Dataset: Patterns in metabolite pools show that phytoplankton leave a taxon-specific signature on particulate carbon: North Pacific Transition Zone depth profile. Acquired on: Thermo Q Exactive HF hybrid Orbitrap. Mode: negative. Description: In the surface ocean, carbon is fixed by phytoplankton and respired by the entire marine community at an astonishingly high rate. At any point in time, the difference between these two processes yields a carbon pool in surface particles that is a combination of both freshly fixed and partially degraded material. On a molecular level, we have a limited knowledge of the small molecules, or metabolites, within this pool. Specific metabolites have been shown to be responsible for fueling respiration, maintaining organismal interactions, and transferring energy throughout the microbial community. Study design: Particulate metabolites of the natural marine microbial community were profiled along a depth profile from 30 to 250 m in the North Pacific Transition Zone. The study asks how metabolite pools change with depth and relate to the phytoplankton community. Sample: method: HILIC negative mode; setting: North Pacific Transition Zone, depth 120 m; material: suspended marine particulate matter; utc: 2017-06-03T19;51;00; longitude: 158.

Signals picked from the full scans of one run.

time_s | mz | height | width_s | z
126 | 383.097 | 5.3e5 | 5 | -
128 | 114.935 | 2.8e6 | 57 | -
128 | 94.980 | 1.7e6 | 10 | -
129 | 60.983 | 1.2e6 | 10 | -
131 | 180.033 | 1.0e6 | 5 | -
131 | 138.019 | 8.3e5 | 5 | -
132 | 115.075 | 3.7e6 | 5 | 1
132 | 60.967 | 1.4e6 | 6 | -
135 | 163.076 | 5.7e5 | 12 | -
136 | 91.021 | 8.6e6 | 5 | 1
136 | 93.000 | 5.9e5 | 5 | -
138 | 157.086 | 5.2e5 | 9 | -
138 | 237.125 | 8.1e5 | 23 | -
139 | 204.124 | 3.9e6 | 5 | 1
139 | 103.039 | 1.8e6 | 11 | -
139 | 101.060 | 9.3e5 | 5 | -
141 | 166.054 | 9.8e6 | 557 | -
141 | 114.935 | 1.5e6 | 6 | -
143 | 106.040 | 1.7e6 | 5 | -
143 | 60.984 | 8.8e5 | 7 | -
144 | 83.024 | 8.8e5 | 7 | -
144 | 168.050 | 5.5e5 | 512 | -
146 | 60.967 | 1.4e6 | 13 | -
146 | 61.017 | 1.2e6 | 5 | -
147 | 61.115 | 8.6e5 | 11 | -
147 | 60.870 | 8.6e5 | 6 | -
149 | 75.008 | 9.9e5 | 80 | -
151 | 60.967 | 6.3e5 | 7 | -
156 | 60.870 | 7.2e5 | 10 | -
158 | 106.040 | 1.7e6 | 6 | -
158 | 60.967 | 1.3e6 | 11 | -
158 | 60.983 | 1.0e6 | 7 | -
158 | 83.024 | 7.4e5 | 16 | -
159 | 60.008 | 2.9e6 | 76 | -
160 | 61.017 | 6.1e5 | 23 | -
162 | 60.008 | 2.9e6 | 5 | -
165 | 60.983 | 1.0e6 | 13 | -
168 | 103.039 | 1.7e6 | 20 | -
177 | 124.990 | 1.1e6 | 12 | -
180 | 60.983 | 9.7e5 | 4 | -
183 | 106.040 | 1.7e6 | 7 | -
184 | 60.983 | 1.1e6 | 13 | -
186 | 61.002 | 6.7e5 | 12 | -
188 | 60.870 | 6.1e5 | 11 | -
189 | 61.017 | 8.0e5 | 13 | -
196 | 106.040 | 2.6e6 | 4 | -
196 | 60.983 | 8.6e5 | 7 | -
196 | 107.035 | 7.2e5 | 5 | -
199 | 103.039 | 1.5e6 | 87 | -
200 | 106.040 | 1.9e6 | 5 | -
202 | 203.869 | 6.6e5 | 13 | -
202 | 205.867 | 5.1e5 | 15 | -
203 | 114.935 | 4.3e6 | 47 | -
203 | 337.907 | 3.2e6 | 102 | 1
203 | 116.934 | 2.1e6 | 37 | -
203 | 123.901 | 5.4e5 | 63 | -
205 | 60.967 | 1.5e6 | 8 | -
205 | 61.017 | 1.1e6 | 9 | -
209 | 60.983 | 9.9e5 | 5 | -
214 | 106.040 | 1.9e6 | 4 | -
214 | 83.024 | 1.1e6 | 4 | -
214 | 109.040 | 5.7e5 | 4 | -
218 | 248.974 | 2.2e7 | 218 | -
227 | 60.983 | 1.1e6 | 19 | -
230 | 106.040 | 1.9e6 | 6 | -
230 | 107.035 | 5.5e5 | 4 | -
231 | 83.024 | 1.0e6 | 8 | -
238 | 60.870 | 7.4e5 | 13 | -
252 | 60.967 | 1.3e6 | 6 | -
252 | 60.983 | 1.1e6 | 20 | -
252 | 61.018 | 5.0e5 | 16 | -
253 | 60.967 | 1.3e6 | 17 | -
254 | 61.017 | 9.7e5 | 13 | -
255 | 106.040 | 2.7e6 | 4 | -
255 | 107.035 | 6.3e5 | 6 | -
261 | 60.983 | 9.8e5 | 5 | -
263 | 60.967 | 1.1e6 | 7 | -
267 | 61.996 | 9.8e5 | 569 | -
276 | 60.870 | 6.8e5 | 6 | -
280 | 116.928 | 5.2e5 | 46 | -
283 | 60.870 | 7.5e5 | 13 | -
284 | 61.001 | 1.2e6 | 79 | -
286 | 60.967 | 1.1e6 | 20 | -
287 | 106.040 | 1.4e6 | 5 | -
292 | 94.980 | 1.9e6 | 169 | -
294 | 60.983 | 9.5e5 | 6 | -
297 | 60.870 | 7.4e5 | 17 | -
299 | 60.983 | 8.3e5 | 6 | -
300 | 94.980 | 1.9e6 | 4 | -
302 | 126.904 | 6.3e6 | 9 | -
302 | 61.987 | 5.4e6 | 5 | -
302 | 106.040 | 2.5e6 | 5 | -
304 | 60.967 | 1.1e6 | 13 | -
304 | 61.017 | 7.2e5 | 5 | -
307 | 94.980 | 2.0e6 | 17 | -
307 | 60.983 | 1.1e6 | 9 | -
309 | 71.013 | 5.5e5 | 44 | -
311 | 61.987 | 2.4e7 | 14 | -
311 | 209.949 | 2.2e6 | 9 | -
312 | 106.040 | 4.0e6 | 4 | -
312 | 83.024 | 1.0e6 | 7 | -
312 | 107.035 | 7.7e5 | 4 | -
312 | 109.040 | 7.0e5 | 5 | -
315 | 114.935 | 1.1e6 | 5 | -
315 | 60.870 | 5.4e5 | 15 | -
316 | 60.983 | 1.1e6 | 12 | -
319 | 61.001 | 6.4e5 | 7 | -
319 | 87.044 | 6.2e5 | 169 | -
320 | 60.870 | 7.4e5 | 13 | -
321 | 106.040 | 3.2e6 | 4 | -
321 | 94.980 | 2.0e6 | 4 | -
321 | 107.035 | 9.0e5 | 5 | -
324 | 60.983 | 1.1e6 | 14 | -
325 | 94.980 | 2.1e6 | 5 | -
328 | 103.039 | 1.4e6 | 79 | -
330 | 179.087 | 2.4e6 | 26 | -
331 | 114.935 | 1.2e7 | 15 | 1
331 | 337.907 | 3.9e6 | 55 | 1
331 | 203.869 | 2.8e6 | 13 | 1
331 | 123.901 | 9.5e5 | 27 | -
331 | 426.839 | 9.4e5 | 17 | -
331 | 212.835 | 9.1e5 | 14 | -
331 | 294.800 | 8.5e5 | 9 | -
331 | 292.802 | 7.5e5 | 10 | -
331 | 207.865 | 5.6e5 | 12 | -
331 | 130.930 | 5.1e5 | 14 | -
332 | 214.833 | 1.1e6 | 14 | -
332 | 428.837 | 9.1e5 | 16 | -
334 | 60.870 | 5.9e5 | 9 | -
336 | 60.967 | 1.2e6 | 6 | -
336 | 61.017 | 1.0e6 | 6 | -
340 | 106.040 | 2.3e6 | 4 | -
342 | 60.967 | 1.4e6 | 5 | -
343 | 61.017 | 1.4e6 | 5 | -
345 | 255.233 | 8.9e5 | 282 | -
346 | 94.980 | 2.3e6 | 22 | -
350 | 83.024 | 1.2e6 | 5 | -
350 | 60.983 | 1.1e6 | 17 | -
350 | 109.040 | 5.7e5 | 5 | -
350 | 107.035 | 5.5e5 | 6 | -
351 | 106.040 | 2.7e6 | 4 | -
351 | 94.980 | 2.4e6 | 11 | -
352 | 103.039 | 1.4e6 | 22 | -
359 | 60.983 | 1.0e6 | 10 | -
361 | 106.040 | 1.7e6 | 5 | -
361 | 60.967 | 1.4e6 | 5 | -
361 | 61.017 | 8.9e5 | 7 | -
365 | 94.980 | 2.6e6 | 10 | -
366 | 60.983 | 1.0e6 | 5 | -
366 | 60.870 | 6.4e5 | 14 | -
369 | 106.040 | 2.4e6 | 7 | -
370 | 103.039 | 1.2e6 | 4 | -
371 | 60.967 | 1.4e6 | 6 | -
371 | 61.017 | 1.1e6 | 10 | -
372 | 60.983 | 1.0e6 | 9 | -
378 | 61.002 | 5.7e5 | 4 | -
378 | 89.023 | 5.4e5 | 7 | -
379 | 94.980 | 2.6e6 | 27 | -
380 | 283.265 | 7.1e5 | 302 | -
382 | 61.017 | 8.6e5 | 3 | -
393 | 106.040 | 2.4e6 | 4 | -
393 | 83.024 | 9.0e5 | 6 | -
393 | 107.035 | 6.4e5 | 15 | -
395 | 60.983 | 1.1e6 | 10 | -
398 | 94.980 | 2.7e6 | 16 | -
398 | 83.024 | 1.2e6 | 4 | -
398 | 109.040 | 5.8e5 | 11 | -
404 | 106.040 | 1.6e6 | 5 | -
408 | 61.017 | 1.1e6 | 5 | -
409 | 114.935 | 2.0e6 | 7 | -
410 | 60.967 | 1.1e6 | 10 | -
410 | 61.017 | 6.5e5 | 4 | -
414 | 60.870 | 6.3e5 | 11 | -
417 | 60.983 | 9.1e5 | 5 | -
418 | 61.017 | 8.6e5 | 8 | -
419 | 60.967 | 1.3e6 | 6 | -
421 | 103.039 | 1.4e6 | 54 | -
422 | 107.035 | 6.2e5 | 6 | -
426 | 60.983 | 1.1e6 | 7 | -
427 | 114.935 | 2.0e6 | 14 | -
429 | 61.017 | 1.0e6 | 8 | -
430 | 60.008 | 3.7e6 | 94 | -
430 | 60.967 | 1.5e6 | 5 | -
431 | 61.017 | 9.4e5 | 4 | -
433 | 60.870 | 6.3e5 | 9 | -
435 | 114.935 | 2.0e6 | 28 | -
436 | 60.983 | 9.6e5 | 13 | -
437 | 106.040 | 1.3e6 | 4 | -
442 | 103.039 | 1.2e6 | 32 | -
444 | 61.017 | 6.4e5 | 6 | -
444 | 60.870 | 5.4e5 | 9 | -
446 | 178.072 | 5.6e5 | 16 | -
447 | 124.990 | 2.2e6 | 44 | -
448 | 60.983 | 1.1e6 | 11 | -
448 | 126.997 | 7.6e5 | 18 | -
451 | 94.980 | 2.6e6 | 4 | -
452 | 128.034 | 6.7e5 | 9 | -
456 | 94.980 | 2.7e6 | 16 | -
456 | 60.870 | 7.7e5 | 16 | -
458 | 62.996 | 7.8e6 | 572 | -
458 | 60.967 | 1.3e6 | 9 | -
458 | 60.983 | 1.1e6 | 8 | -
461 | 103.039 | 1.1e6 | 74 | -
463 | 60.992 | 7.2e8 | 573 | 1
464 | 114.935 | 2.1e6 | 13 | -
470 | 106.040 | 4.1e6 | 5 | -
470 | 107.035 | 1.1e6 | 5 | -
470 | 109.040 | 9.4e5 | 4 | -
470 | 132.056 | 7.5e5 | 7 | -
470 | 91.029 | 5.8e5 | 5 | -
471 | 114.935 | 2.1e6 | 19 | -
471 | 80.964 | 1.8e6 | 64 | -
471 | 60.983 | 1.2e6 | 19 | -
472 | 60.967 | 1.4e6 | 4 | -
474 | 61.017 | 1.1e6 | 6 | -
474 | 60.967 | 1.7e6 | 5 | -
474 | 107.035 | 6.8e5 | 4 | -
475 | 61.017 | 7.7e5 | 8 | -
476 | 60.870 | 8.3e5 | 8 | -
478 | 126.997 | 6.4e5 | 26 | -
479 | 170.996 | 5.8e5 | 44 | -
480 | 94.980 | 2.5e6 | 10 | -
482 | 60.870 | 7.3e5 | 10 | -
488 | 60.983 | 1.0e6 | 11 | -
488 | 61.003 | 5.4e5 | 6 | -
489 | 167.057 | 6.7e5 | 521 | -
493 | 114.935 | 1.8e6 | 15 | -
501 | 107.035 | 5.8e5 | 5 | -
502 | 258.783 | 5.0e5 | 13 | -
503 | 299.686 | 9.0e5 | 54 | -
504 | 182.825 | 6.3e5 | 11 | -
504 | 150.041 | 5.5e5 | 13 | -
506 | 60.870 | 7.6e5 | 14 | -
512 | 60.983 | 1.2e6 | 13 | -
512 | 61.002 | 7.5e5 | 6 | -
512 | 60.967 | 1.5e6 | 14 | -
512 | 61.017 | 1.1e6 | 10 | -
519 | 60.983 | 1.0e6 | 13 | -
520 | 301.684 | 3.2e6 | 55 | -
521 | 61.017 | 6.4e5 | 15 | -
522 | 220.767 | 1.3e6 | 33 | -
522 | 222.765 | 2.9e6 | 36 | -
522 | 224.763 | 2.1e6 | 36 | -
522 | 226.761 | 5.7e5 | 32 | -
523 | 60.870 | 6.0e5 | 11 | -
525 | 80.916 | 1.4e8 | 31 | -
525 | 142.916 | 1.5e7 | 37 | 1
525 | 140.918 | 1.4e7 | 38 | -
525 | 106.040 | 4.9e6 | 4 | -
525 | 107.035 | 1.2e6 | 6 | -
525 | 83.024 | 9.6e5 | 4 | -
525 | 109.040 | 8.2e5 | 4 | -
525 | 91.029 | 7.2e5 | 5 | -
525 | 145.051 | 6.9e5 | 7 | -
525 | 132.056 | 6.4e5 | 13 | -
526 | 78.918 | 1.1e8 | 31 | -
526 | 60.983 | 1.1e6 | 22 | -
530 | 266.735 | 1.3e6 | 38 | -
531 | 264.737 | 3.3e6 | 38 | -
532 | 60.967 | 1.5e6 | 10 | -
532 | 260.741 | 1.1e6 | 37 | -
532 | 60.870 | 5.1e5 | 5 | -
533 | 61.017 | 1.1e6 | 9 | -
538 | 262.739 | 2.9e6 | 38 | 1
541 | 303.682 | 3.9e6 | 55 | -
541 | 305.680 | 2.1e6 | 55 | -
542 | 390.822 | 9.9e5 | 16 | -
543 | 392.820 | 1.2e6 | 16 | -
543 | 167.851 | 1.1e6 | 57 | -
543 | 169.849 | 1.7e6 | 55 | -
543 | 171.847 | 5.1e5 | 54 | -
544 | 182.824 | 8.6e5 | 10 | -
545 | 61.001 | 1.0e6 | 44 | -
547 | 114.935 | 1.5e6 | 40 | -
548 | 132.983 | 5.7e5 | 33 | -
549 | 337.907 | 9.7e5 | 14 | -
553 | 74.993 | 3.2e6 | 92 | -
553 | 348.870 | 5.5e5 | 11 | -
554 | 257.734 | 7.8e5 | 7 | -
554 | 346.872 | 7.5e5 | 10 | -
556 | 61.001 | 7.9e5 | 12 | -
556 | 259.732 | 7.3e5 | 8 | -
556 | 125.899 | 5.4e5 | 8 | -
557 | 123.901 | 1.3e6 | 19 | -
557 | 178.815 | 8.1e5 | 15 | -
559 | 106.040 | 1.7e6 | 19 | -
560 | 60.967 | 9.5e5 | 8 | -
560 | 60.983 | 8.9e5 | 12 | -
560 | 213.784 | 7.2e5 | 9 | -
561 | 176.817 | 5.6e5 | 15 | -
562 | 60.870 | 5.1e5 | 5 | -
565 | 169.833 | 1.2e6 | 22 | -
565 | 167.836 | 1.0e6 | 25 | -
566 | 171.831 | 7.3e5 | 18 | -
567 | 134.894 | 6.0e5 | 42 | -
571 | 60.967 | 7.2e5 | 8 | -
572 | 92.959 | 1.1e6 | 13 | -
572 | 60.983 | 7.3e5 | 21 | -
573 | 215.033 | 1.5e6 | 14 | 1
573 | 136.862 | 1.0e6 | 68 | -
574 | 106.040 | 2.2e6 | 4 | -
575 | 132.867 | 3.3e6 | 26 | -
576 | 134.864 | 2.3e6 | 68 | -
578 | 61.017 | 8.0e5 | 5 | -
581 | 107.035 | 5.4e5 | 4 | -
582 | 110.925 | 1.6e6 | 10 | -
582 | 92.959 | 1.4e6 | 40 | -
586 | 131.889 | 1.1e6 | 13 | -
587 | 94.956 | 6.3e5 | 53 | -
588 | 106.040 | 2.6e6 | 5 | -
589 | 107.035 | 5.2e5 | 11 | -
590 | 132.867 | 2.8e6 | 9 | -
594 | 60.967 | 6.7e5 | 4 | -
595 | 61.017 | 5.2e5 | 6 | -
599 | 132.867 | 2.8e6 | 37 | -
601 | 96.969 | 3.4e7 | 79 | -
602 | 61.987 | 1.2e6 | 17 | -
603 | 106.040 | 2.1e6 | 20 | -
605 | 114.935 | 6.8e5 | 20 | -
613 | 98.966 | 1.3e7 | 79 | 1
613 | 78.918 | 8.7e5 | 27 | -
620 | 246.058 | 3.5e6 | 19 | 1
620 | 196.065 | 8.9e5 | 16 | 1
623 | 112.922 | 3.4e6 | 61 | -
625 | 131.889 | 1.7e6 | 30 | -
625 | 114.919 | 7.4e5 | 62 | -
625 | 92.927 | 6.2e5 | 62 | -
625 | 110.925 | 4.1e6 | 63 | 1
630 | 160.841 | 1.4e6 | 4 | -
630 | 162.838 | 1.3e6 | 8 | -
630 | 197.808 | 1.1e6 | 6 | -
644 | 92.927 | 5.5e5 | 14 | -
650 | 195.976 | 3.4e6 | 31 | -
650 | 197.973 | 1.6e6 | 31 | -
650 | 301.983 | 8.3e5 | 28 | -
650 | 303.980 | 7.1e5 | 30 | -
650 | 250.977 | 5.6e5 | 31 | -
650 | 246.983 | 5.1e5 | 31 | -
651 | 193.979 | 2.5e6 | 31 | -
653 | 354.987 | 5.8e5 | 26 | -
654 | 142.972 | 3.9e6 | 27 | -
654 | 144.969 | 1.2e6 | 27 | -
654 | 123.948 | 8.2e5 | 23 | -
654 | 164.836 | 7.2e5 | 6 | -
655 | 130.888 | 4.0e7 | 16 | 1
655 | 128.891 | 3.6e7 | 16 | 1
655 | 140.975 | 3.9e6 | 27 | -
655 | 87.972 | 3.4e6 | 24 | -
655 | 134.883 | 2.9e6 | 16 | 1
655 | 89.969 | 2.2e6 | 26 | -
655 | 146.866 | 8.6e5 | 13 | -
655 | 144.869 | 8.6e5 | 14 | -
655 | 108.919 | 5.6e5 | 19 | -
656 | 125.945 | 8.5e5 | 30 | -
657 | 70.945 | 1.7e7 | 29 | -
657 | 72.942 | 1.4e7 | 30 | -
657 | 329.483 | 8.3e5 | 23 | -
657 | 328.485 | 7.1e5 | 23 | -
658 | 74.939 | 2.8e6 | 30 | -
658 | 106.922 | 5.6e5 | 19 | -
659 | 123.948 | 8.1e5 | 7 | -
659 | 355.985 | 5.5e5 | 22 | -
659 | 330.482 | 6.8e5 | 25 | -
659 | 356.984 | 6.5e5 | 25 | -
659 | 108.919 | 5.5e5 | 6 | -
663 | 462.990 | 6.9e5 | 30 | -
663 | 248.980 | 6.5e5 | 27 | -
665 | 61.987 | 1.7e6 | 58 | -
666 | 110.925 | 6.1e6 | 9 | 1
666 | 114.919 | 1.2e6 | 9 | -
666 | 168.916 | 6.0e5 | 8 | -
666 | 170.913 | 5.2e5 | 9 | 1
667 | 106.040 | 1.3e6 | 4 | -
668 | 96.969 | 5.9e7 | 86 | 1
669 | 92.959 | 3.3e6 | 122 | 1
669 | 132.983 | 1.3e6 | 6 | -
670 | 197.808 | 2.8e7 | 4 | -
670 | 195.811 | 2.2e7 | 5 | -
670 | 130.888 | 8.6e6 | 4 | -
670 | 128.891 | 7.6e6 | 4 | 1
670 | 132.867 | 3.4e6 | 13 | -
670 | 132.885 | 3.4e6 | 4 | -
670 | 70.945 | 3.0e6 | 4 | -
670 | 134.864 | 2.6e6 | 12 | -
670 | 61.996 | 2.6e6 | 4 | -
670 | 72.942 | 2.4e6 | 4 | -
670 | 61.987 | 1.7e6 | 20 | -
670 | 136.862 | 9.4e5 | 13 | -
672 | 150.950 | 8.0e5 | 38 | -
673 | 107.035 | 5.2e5 | 8 | -
674 | 60.967 | 9.4e5 | 9 | -
674 | 61.017 | 6.8e5 | 5 | -
675 | 60.983 | 5.9e5 | 5 | -
676 | 124.006 | 1.5e6 | 13 | -
676 | 78.918 | 1.2e6 | 130 | -
677 | 106.040 | 1.8e6 | 8 | 1
680 | 80.916 | 1.5e6 | 32 | -
681 | 60.983 | 6.4e5 | 10 | -
685 | 60.983 | 6.0e5 | 5 | -
689 | 132.867 | 3.2e6 | 12 | -
